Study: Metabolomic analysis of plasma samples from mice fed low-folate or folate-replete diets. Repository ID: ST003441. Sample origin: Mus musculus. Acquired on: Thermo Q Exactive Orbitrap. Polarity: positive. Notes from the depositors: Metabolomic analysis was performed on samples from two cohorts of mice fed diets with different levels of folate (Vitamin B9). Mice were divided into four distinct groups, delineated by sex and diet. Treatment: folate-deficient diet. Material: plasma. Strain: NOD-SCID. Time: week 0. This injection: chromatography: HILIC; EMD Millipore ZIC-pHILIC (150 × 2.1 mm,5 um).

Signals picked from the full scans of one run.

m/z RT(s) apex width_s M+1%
142.123 136 8.9e6 15 10
172.097 136 2.1e6 13 -
216.123 136 2.0e6 15 -
195.123 137 6.4e7 15 9
160.133 137 9.2e6 13 9
247.166 137 2.8e6 22 15
279.134 137 2.0e6 37 -
143.107 137 1.6e6 13 -
212.149 139 2.5e6 15 12
184.133 141 3.7e7 40 11
202.144 141 9.7e6 40 11
166.123 141 2.2e6 41 -
121.101 141 2.0e6 47 -
156.138 142 9.6e6 40 10
138.128 142 7.8e6 40 9
170.118 142 7.0e6 19 10
139.112 142 3.4e6 43 12
247.209 142 1.6e6 24 -
187.144 143 9.4e6 16 11
500.333 143 1.5e6 26 -
246.206 145 1.2e7 23 -
146.118 145 3.8e6 6 -
125.071 146 2.6e6 33 -
232.154 148 3.4e6 43 13
146.118 149 4.8e6 9 7
129.091 149 1.9e6 14 7
128.107 150 4.3e6 23 9
255.065 157 2.0e6 15 19
151.096 159 2.4e7 15 6
168.123 160 3.3e6 15 6
194.081 162 2.4e6 28 -
173.128 163 5.3e6 16 9
144.982 165 5.1e6 29 -
124.112 165 2.6e6 5 -
182.118 166 3.7e6 40 12
156.102 166 3.6e6 18 10
142.123 169 1.1e7 5 -
132.102 170 1.7e6 13 -
102.091 171 1.8e6 18 -
202.180 172 3.3e8 19 12
154.123 174 4.0e6 41 10
144.982 176 5.2e6 6 -
202.170 176 2.2e6 20 -
143.126 177 3.6e6 7 -
125.115 177 2.6e6 7 -
124.059 178 3.8e6 5 -
109.101 180 1.8e6 41 11
240.120 180 1.6e6 21 -
123.055 181 7.8e7 9 7
218.139 181 1.3e7 30 -
212.128 183 3.8e6 38 14
136.039 183 2.4e6 12 8
216.123 183 1.9e6 35 -
107.085 184 3.8e6 10 -
248.149 185 2.7e6 29 13
154.050 185 2.6e6 10 9
142.086 186 2.8e6 13 9
167.093 186 2.0e6 13 -
125.060 186 1.6e6 15 -
159.113 187 1.8e6 13 10
118.065 188 5.8e6 16 11
246.170 188 5.0e6 22 12
107.085 188 4.6e6 5 -
126.099 188 2.2e6 17 -
153.066 191 1.0e7 17 9
170.117 192 2.7e8 29 10
188.128 192 7.7e7 29 -
107.085 192 5.0e6 12 11
125.116 192 4.7e6 9 -
143.126 194 8.1e6 27 -
171.102 194 2.3e6 30 10
226.084 194 1.5e6 28 -
135.080 195 1.4e7 26 -
154.094 195 2.3e6 30 -
170.110 196 1.8e6 27 -
170.111 196 1.5e6 12 -
189.131 198 7.2e6 28 3
118.065 198 6.4e6 13 -
140.082 198 1.8e6 6 -
142.123 199 8.9e7 30 -
124.112 199 5.7e7 29 9
210.110 199 3.8e7 27 9
125.096 199 2.6e7 29 10
153.091 199 2.3e7 30 -
152.107 199 1.5e7 29 11
130.086 199 2.7e6 14 -
116.071 199 2.1e6 13 6
117.070 199 1.9e6 30 -
253.128 200 3.0e6 34 -
140.082 201 2.4e6 9 7
125.115 206 3.6e6 7 -
244.154 207 5.3e6 38 12
168.102 208 1.7e6 27 -
134.081 212 3.6e6 13 5
116.071 212 1.6e6 12 7
125.071 213 2.3e6 17 -
158.118 219 2.6e6 27 -
204.123 220 8.4e6 26 11
198.112 220 1.7e6 33 -
232.154 221 1.9e7 27 13
150.113 229 1.8e6 22 8
168.066 231 4.9e6 14 9
150.055 231 4.2e6 14 12
111.080 234 5.0e6 11 -
209.102 235 5.4e6 31 10
140.079 235 2.7e6 11 -
125.071 235 2.6e6 11 -
234.133 238 2.5e6 28 11
124.087 241 4.6e6 8 -
157.086 242 1.7e6 18 -
134.060 243 1.1e7 12 9
118.065 243 3.6e6 18 10
125.071 243 2.6e6 16 -
110.096 247 8.2e6 29 8
111.080 247 6.7e6 22 10
121.065 247 2.3e6 15 10
156.102 248 1.3e8 29 8
128.107 248 5.0e7 29 9
174.112 248 4.5e7 29 9
139.075 248 4.1e7 29 9
138.091 248 6.3e6 29 9
83.085 248 1.8e6 29 7
118.065 250 3.3e6 14 -
157.086 250 1.9e6 14 -
196.094 252 1.6e7 32 8
197.128 253 1.8e6 29 -
124.087 254 6.4e6 13 -
125.071 259 2.7e6 27 -
139.050 261 1.4e7 14 6
114.055 261 3.6e6 20 6
204.123 271 2.2e6 27 -
184.097 272 2.8e6 29 11
202.107 272 2.2e6 31 9
220.118 274 1.3e7 33 10
242.100 274 1.6e6 26 9
258.170 278 1.6e7 13 14
114.066 281 1.1e8 15 5
125.071 281 2.8e6 14 -
120.081 281 2.6e6 5 -
117.085 282 2.9e7 15 4
218.139 282 2.9e7 24 11
166.072 282 2.1e6 18 -
190.107 285 1.7e6 29 9
226.082 288 3.1e6 18 -
121.084 292 3.0e6 6 -
158.118 297 5.1e7 19 9
176.113 301 4.5e7 9 -
138.055 301 3.7e6 18 -
118.065 301 2.9e6 9 9
166.086 303 1.1e8 19 10
120.081 303 9.8e7 19 7
175.110 303 3.8e6 19 -
124.087 303 3.1e6 6 -
103.054 303 1.8e6 13 9
212.095 304 7.1e7 70 7
129.105 304 4.4e7 18 -
149.060 304 1.7e6 12 -
128.101 305 3.2e6 18 -
118.065 305 2.9e6 18 9
126.063 310 2.0e6 18 -
182.102 310 1.6e6 28 -
165.076 311 3.9e6 27 -
125.060 313 2.7e7 25 7
142.086 314 4.5e7 25 7
160.097 314 9.3e6 25 7
114.091 314 4.9e6 26 9
125.071 318 2.8e6 13 -
182.079 319 3.5e6 21 8
138.049 319 2.8e6 7 3
171.113 320 3.1e6 219 -
137.046 323 6.4e7 13 0
112.051 324 7.5e6 13 4
138.049 324 3.6e6 7 2
159.028 324 3.5e6 19 5
125.071 324 2.9e6 11 -
316.223 324 1.8e6 36 18
144.982 325 7.0e6 136 -
139.119 332 4.1e6 6 -
125.071 333 1.9e6 10 -
92.110 334 2.4e6 6 -
144.102 339 1.3e8 17 8
76.076 339 1.6e6 3 -
86.096 340 3.4e7 7 4
209.092 340 1.6e6 19 13
186.112 341 2.7e6 21 10
76.076 344 1.3e7 5 -
132.102 345 9.7e7 16 0
86.096 345 3.7e7 10 5
139.119 345 1.8e7 16 1
133.105 345 6.9e6 16 3
92.110 345 6.5e6 12 -
124.087 345 2.3e6 9 -
145.106 346 4.2e6 6 -
137.046 346 2.9e6 10 -
125.071 350 2.1e6 12 -
190.107 350 2.0e6 16 13
76.076 353 3.3e7 14 3
151.144 353 3.3e6 12 9
202.119 356 2.8e6 20 10
204.123 358 3.9e8 17 10
